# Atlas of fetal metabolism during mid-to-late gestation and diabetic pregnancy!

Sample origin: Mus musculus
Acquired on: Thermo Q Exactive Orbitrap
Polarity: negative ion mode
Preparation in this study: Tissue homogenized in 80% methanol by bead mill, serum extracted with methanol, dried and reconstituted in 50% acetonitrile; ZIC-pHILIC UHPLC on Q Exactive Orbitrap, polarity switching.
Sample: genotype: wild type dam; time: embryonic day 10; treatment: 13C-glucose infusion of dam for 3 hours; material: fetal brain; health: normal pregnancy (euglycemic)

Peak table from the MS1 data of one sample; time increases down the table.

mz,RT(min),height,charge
118.9502,18.56,2.9e4,-
248.9271,18.56,1.5e4,-
332.8728,18.56,8.4e3,-
184.8954,18.62,2.2e4,-
247.9301,18.62,1.2e4,-
438.8609,18.62,8.4e3,-
194.9514,18.68,1.2e5,-
195.9049,18.68,1.5e4,-
182.9562,18.74,6.1e4,-
181.9577,18.74,1.4e4,-
258.8913,18.74,1.3e4,-
355.8774,18.74,1.0e4,-
520.8081,18.74,9.7e3,-
222.9144,18.79,1.2e5,-
154.9461,18.79,2.0e4,-
304.9197,18.79,9.2e3,-
274.9184,18.79,9.1e3,-
338.9010,18.79,8.5e3,-
182.9873,18.86,5.6e4,-
206.9366,18.86,2.0e4,-
184.9309,18.86,2.0e4,-
184.9512,18.86,1.8e4,-
346.8763,18.86,1.3e4,-
294.9233,18.86,8.9e3,-
242.9133,18.86,8.4e3,-
182.9815,18.98,1.8e4,-
320.8899,18.98,1.6e4,-
182.9427,18.98,1.2e4,-
196.9403,18.98,8.5e3,-
336.8675,19.04,2.8e4,-
136.9609,19.04,1.8e4,-
256.9155,19.04,1.4e4,-
118.0077,19.10,1.3e4,-
120.9710,19.16,1.8e5,-
182.8984,19.16,7.9e4,-
94.9690,19.22,1.6e4,-
300.9041,19.28,1.8e4,-
184.9881,19.34,2.4e4,-
94.9824,19.34,1.0e4,-
354.8781,19.40,5.4e4,-
